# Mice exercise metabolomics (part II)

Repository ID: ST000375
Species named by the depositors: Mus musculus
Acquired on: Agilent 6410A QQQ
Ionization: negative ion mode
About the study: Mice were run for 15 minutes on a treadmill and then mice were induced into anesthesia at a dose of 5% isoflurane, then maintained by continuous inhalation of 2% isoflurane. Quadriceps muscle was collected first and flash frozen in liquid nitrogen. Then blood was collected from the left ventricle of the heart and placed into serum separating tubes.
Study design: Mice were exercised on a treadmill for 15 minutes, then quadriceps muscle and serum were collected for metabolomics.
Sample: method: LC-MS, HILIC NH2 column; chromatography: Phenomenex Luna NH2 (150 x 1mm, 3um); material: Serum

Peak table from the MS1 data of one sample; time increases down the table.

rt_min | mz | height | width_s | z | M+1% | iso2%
27.82 | 197.812 | 1.8e3 | 27 | - | - | -
27.82 | 171.141 | 1.6e3 | 6 | - | - | -
27.82 | 325.022 | 1.3e3 | 6 | - | - | -
27.82 | 314.908 | 1.3e3 | 13 | - | - | -
27.82 | 248.047 | 9.4e2 | 10 | - | - | -
27.82 | 160.847 | 8.7e2 | 8 | - | - | -
27.82 | 195.036 | 7.9e2 | 12 | - | - | -
27.82 | 198.958 | 7.6e2 | 12 | - | - | -
27.84 | 261.062 | 2.0e3 | 46 | - | - | -
27.84 | 396.869 | 1.1e3 | 93 | 1 | 29 | -
27.84 | 997.014 | 9.5e2 | 46 | - | - | -
27.84 | 268.910 | 8.1e2 | 23 | - | - | -
27.84 | 274.887 | 7.7e2 | 25 | - | - | -
27.85 | 285.105 | 2.0e3 | 13 | - | - | -
27.85 | 195.815 | 1.7e3 | 40 | - | - | -
27.85 | 274.055 | 9.2e2 | 6 | - | - | -
27.89 | 330.982 | 9.7e2 | 12 | - | - | -
27.89 | 433.302 | 8.1e2 | 34 | - | - | -
27.89 | 501.275 | 7.1e2 | 9 | - | - | -
27.90 | 289.917 | 9.8e2 | 43 | - | - | -
27.90 | 335.910 | 7.6e2 | 17 | - | - | -
27.90 | 444.251 | 7.0e2 | 14 | - | - | -
27.92 | 487.298 | 1.6e3 | 4 | - | - | -
27.92 | 329.108 | 6.6e2 | 4 | - | - | -
27.94 | 366.901 | 9.4e2 | 4 | - | - | -
27.95 | 209.076 | 1.0e3 | 20 | - | - | -
27.95 | 195.042 | 7.5e2 | 7 | - | - | -
27.99 | 134.903 | 1.6e3 | 18 | - | - | -
28.00 | 330.924 | 1.8e3 | 4 | - | - | -
28.00 | 257.928 | 1.2e3 | 22 | - | - | -
28.00 | 330.982 | 1.0e3 | 7 | - | - | -
28.00 | 337.901 | 9.2e2 | 5 | - | - | -
28.00 | 635.361 | 7.7e2 | 55 | - | - | -
28.00 | 141.021 | 7.2e2 | 11 | - | - | -
28.02 | 339.036 | 1.0e3 | 7 | - | - | -
28.02 | 332.921 | 8.2e2 | 16 | - | - | -
28.02 | 880.022 | 7.0e2 | 40 | - | - | -
28.04 | 310.908 | 1.4e3 | 40 | - | - | -
28.04 | 274.056 | 1.1e3 | 14 | - | - | -
28.04 | 259.925 | 9.9e2 | 7 | - | - | -
28.04 | 311.916 | 8.3e2 | 8 | - | - | -
28.04 | 331.921 | 7.1e2 | 4 | - | - | -
28.04 | 330.085 | 6.7e2 | 12 | - | - | -
28.07 | 171.142 | 1.4e3 | 8 | - | - | -
28.07 | 195.814 | 1.1e3 | 11 | - | - | -
28.09 | 287.921 | 1.8e3 | 17 | - | - | -
28.09 | 173.967 | 1.3e3 | 14 | - | - | -
28.09 | 470.264 | 8.8e2 | 8 | - | - | -
28.09 | 299.828 | 7.4e2 | 12 | - | - | -
28.09 | 274.890 | 7.0e2 | 16 | - | - | -
28.09 | 276.942 | 6.8e2 | 9 | - | - | -
28.10 | 193.062 | 1.8e3 | 25 | - | - | -
28.10 | 199.178 | 1.3e3 | 25 | - | - | -
28.10 | 192.076 | 9.1e2 | 22 | - | - | -
28.10 | 259.929 | 8.7e2 | 12 | - | - | -
28.12 | 173.962 | 1.4e3 | 26 | - | - | -
28.12 | 59.020 | 9.8e2 | 11 | - | - | -
28.12 | 644.957 | 8.1e2 | 11 | - | - | -
28.12 | 501.269 | 7.5e2 | 24 | - | - | -
28.14 | 261.067 | 2.0e3 | 8 | - | - | -
28.14 | 221.850 | 7.4e2 | 4 | - | - | -
28.14 | 198.962 | 7.2e2 | 33 | - | - | -
28.14 | 195.914 | 6.7e2 | 14 | - | - | -
28.15 | 119.032 | 2.0e3 | 9 | - | - | -
28.15 | 196.913 | 9.6e2 | 12 | - | - | -
28.15 | 268.161 | 7.0e2 | 18 | - | - | -
28.17 | 208.074 | 1.6e3 | 12 | - | - | -
28.17 | 211.069 | 6.6e2 | 20 | - | - | -
28.19 | 487.291 | 1.2e3 | 12 | - | - | -
28.19 | 248.052 | 1.1e3 | 17 | - | - | -
28.19 | 274.061 | 9.8e2 | 17 | - | - | -
28.19 | 503.279 | 8.4e2 | 29 | - | - | -
28.20 | 314.910 | 1.4e3 | 73 | - | - | -
28.20 | 160.849 | 8.4e2 | 36 | - | - | -
28.22 | 235.188 | 1.5e3 | 40 | - | - | -
28.22 | 330.979 | 9.3e2 | 18 | - | - | -
28.22 | 284.271 | 7.6e2 | 14 | - | - | -
28.22 | 275.112 | 6.9e2 | 13 | - | - | -
28.24 | 136.940 | 1.8e3 | 93 | - | - | -
28.24 | 292.896 | 1.6e3 | 35 | - | - | -
28.24 | 195.818 | 1.3e3 | 15 | - | - | -
28.24 | 155.951 | 7.9e2 | 14 | - | - | -
28.24 | 341.039 | 6.6e2 | 38 | - | - | -
28.25 | 272.892 | 2.0e3 | 21 | - | - | -
28.25 | 257.931 | 1.1e3 | 25 | - | - | -
28.27 | 199.174 | 1.3e3 | 21 | - | - | -
28.27 | 271.162 | 9.2e2 | 21 | - | - | -
28.27 | 806.989 | 7.0e2 | 23 | - | - | -
28.27 | 544.969 | 6.5e2 | 41 | - | - | -
28.29 | 364.897 | 1.6e3 | 9 | - | - | -
28.29 | 263.062 | 1.2e3 | 21 | - | - | -
28.29 | 285.055 | 8.2e2 | 10 | - | - | -
28.29 | 211.939 | 7.1e2 | 11 | - | - | -
28.30 | 208.078 | 1.8e3 | 12 | - | - | -
28.30 | 259.925 | 7.3e2 | 21 | - | - | -
28.32 | 287.916 | 1.8e3 | 93 | - | - | -
28.32 | 195.816 | 1.5e3 | 23 | - | - | -
28.32 | 197.815 | 1.4e3 | 12 | - | - | -
28.32 | 136.897 | 7.9e2 | 26 | - | - | -
28.34 | 345.093 | 9.9e2 | 26 | - | - | -
28.34 | 211.936 | 9.0e2 | 17 | - | - | -
28.35 | 209.074 | 1.1e3 | 4 | - | - | -
28.35 | 274.057 | 1.0e3 | 20 | - | - | -
28.35 | 339.035 | 1.0e3 | 5 | - | - | -
28.37 | 196.910 | 1.1e3 | 22 | - | - | -
28.37 | 313.911 | 8.0e2 | 20 | - | - | -
28.37 | 276.939 | 6.9e2 | 20 | - | - | -
28.39 | 253.020 | 7.8e2 | 15 | - | - | -
28.40 | 59.020 | 7.7e2 | 13 | - | - | -
28.40 | 195.913 | 7.6e2 | 8 | - | - | -
28.42 | 227.207 | 1.5e3 | 22 | - | - | -
28.42 | 234.007 | 8.7e2 | 24 | - | - | -
28.44 | 162.844 | 8.6e2 | 28 | - | - | -
28.44 | 311.915 | 8.1e2 | 11 | - | - | -
28.44 | 352.863 | 7.8e2 | 45 | - | - | -
28.44 | 335.909 | 7.4e2 | 30 | - | - | -
28.44 | 274.887 | 7.3e2 | 31 | - | - | -
28.44 | 275.109 | 6.8e2 | 23 | - | - | -
28.45 | 121.034 | 9.0e2 | 30 | - | - | -
28.45 | 350.865 | 7.9e2 | 38 | - | - | -
28.47 | 339.042 | 1.3e3 | 14 | - | - | -
28.47 | 271.166 | 9.3e2 | 8 | - | - | -
28.49 | 334.154 | 8.3e2 | 12 | - | - | -
28.50 | 209.940 | 1.8e3 | 28 | - | - | -
28.50 | 214.920 | 1.2e3 | 38 | - | - | -
28.50 | 257.823 | 1.0e3 | 6 | - | - | -
28.50 | 177.045 | 1.0e3 | 23 | - | - | -
28.50 | 289.914 | 8.9e2 | 14 | - | - | -
28.50 | 192.074 | 7.7e2 | 10 | - | - | -
28.50 | 195.910 | 7.1e2 | 40 | - | - | -
28.52 | 143.115 | 1.6e3 | 37 | - | - | -
28.52 | 487.286 | 9.7e2 | 21 | - | - | -
28.52 | 299.826 | 7.0e2 | 33 | - | - | -
28.54 | 280.988 | 1.0e3 | 19 | - | - | -
28.54 | 293.181 | 8.5e2 | 36 | - | - | -
28.54 | 195.039 | 8.2e2 | 44 | - | - | -
28.54 | 335.905 | 7.4e2 | 12 | - | - | -
28.55 | 173.962 | 1.3e3 | 57 | - | - | -
28.57 | 330.978 | 9.3e2 | 9 | - | - | -
28.57 | 366.894 | 7.9e2 | 11 | - | - | -
28.57 | 444.978 | 6.6e2 | 12 | - | - | -
28.59 | 227.204 | 1.8e3 | 9 | - | - | -
28.59 | 332.920 | 1.0e3 | 29 | - | - | -
28.59 | 494.974 | 7.8e2 | 26 | - | - | -
28.60 | 248.053 | 1.1e3 | 8 | - | - | -
28.60 | 280.992 | 8.7e2 | 19 | - | - | -
28.64 | 310.911 | 1.3e3 | 8 | - | - | -
28.64 | 257.828 | 1.1e3 | 23 | - | - | -
28.64 | 263.060 | 1.0e3 | 5 | - | - | -
28.64 | 290.912 | 7.6e2 | 16 | - | - | -
28.64 | 444.982 | 7.4e2 | 33 | - | - | -
28.64 | 326.033 | 6.8e2 | 5 | - | - | -
28.64 | 268.905 | 6.7e2 | 97 | - | - | -
28.65 | 339.036 | 1.0e3 | 12 | - | - | -
28.65 | 271.165 | 8.4e2 | 8 | - | - | -
28.65 | 250.986 | 7.5e2 | 37 | - | - | -
28.67 | 293.186 | 6.6e2 | 9 | - | - | -
28.69 | 230.989 | 9.3e2 | 26 | - | - | -
28.69 | 268.157 | 6.8e2 | 29 | - | - | -
28.70 | 259.931 | 7.2e2 | 8 | - | - | -
28.72 | 115.080 | 1.6e3 | 88 | - | - | -
28.72 | 330.984 | 9.2e2 | 8 | - | - | -
28.72 | 334.153 | 7.3e2 | 26 | - | - | -
28.72 | 365.037 | 6.7e2 | 19 | - | - | -
28.74 | 364.892 | 1.4e3 | 38 | - | - | -
28.74 | 274.062 | 9.7e2 | 7 | - | - | -
28.74 | 880.024 | 7.9e2 | 22 | - | - | -
28.74 | 327.021 | 7.9e2 | 25 | - | - | -
28.74 | 806.991 | 7.9e2 | 77 | - | - | -
28.75 | 195.814 | 1.4e3 | 14 | - | - | -
28.75 | 199.811 | 8.4e2 | 33 | - | - | -
28.77 | 129.099 | 8.4e2 | 5 | - | - | -
28.77 | 192.075 | 7.2e2 | 6 | - | - | -
28.77 | 430.979 | 7.0e2 | 37 | - | - | -
28.77 | 489.277 | 6.5e2 | 28 | - | - | -
28.79 | 263.064 | 1.1e3 | 10 | - | - | -
28.79 | 313.917 | 8.1e2 | 15 | - | - | -
28.80 | 177.048 | 1.4e3 | 15 | - | - | -
28.80 | 196.909 | 1.1e3 | 16 | - | - | -
28.80 | 211.934 | 9.9e2 | 13 | - | - | -
28.80 | 293.178 | 8.3e2 | 13 | - | - | -
28.80 | 130.996 | 7.7e2 | 25 | - | - | -
28.80 | 155.948 | 6.8e2 | 8 | - | - | -
28.82 | 271.160 | 7.5e2 | 7 | - | - | -
28.82 | 225.081 | 7.2e2 | 25 | - | - | -
28.84 | 339.044 | 9.5e2 | 13 | - | - | -
28.84 | 311.916 | 8.7e2 | 37 | - | - | -
28.84 | 212.935 | 8.1e2 | 21 | - | - | -
28.84 | 297.825 | 7.1e2 | 12 | - | - | -
28.84 | 275.115 | 6.8e2 | 18 | - | - | -
28.85 | 255.826 | 9.1e2 | 31 | - | - | -
28.87 | 332.918 | 1.1e3 | 29 | - | - | -
28.87 | 280.989 | 9.1e2 | 18 | - | - | -
28.87 | 271.089 | 7.4e2 | 17 | - | - | -
28.87 | 345.092 | 6.9e2 | 25 | - | - | -
28.87 | 329.098 | 6.9e2 | 45 | - | - | -
28.87 | 253.019 | 6.7e2 | 8 | - | - | -
28.89 | 271.165 | 8.7e2 | 12 | - | - | -
28.89 | 259.926 | 7.8e2 | 34 | - | - | -
28.89 | 211.938 | 7.3e2 | 4 | - | - | -
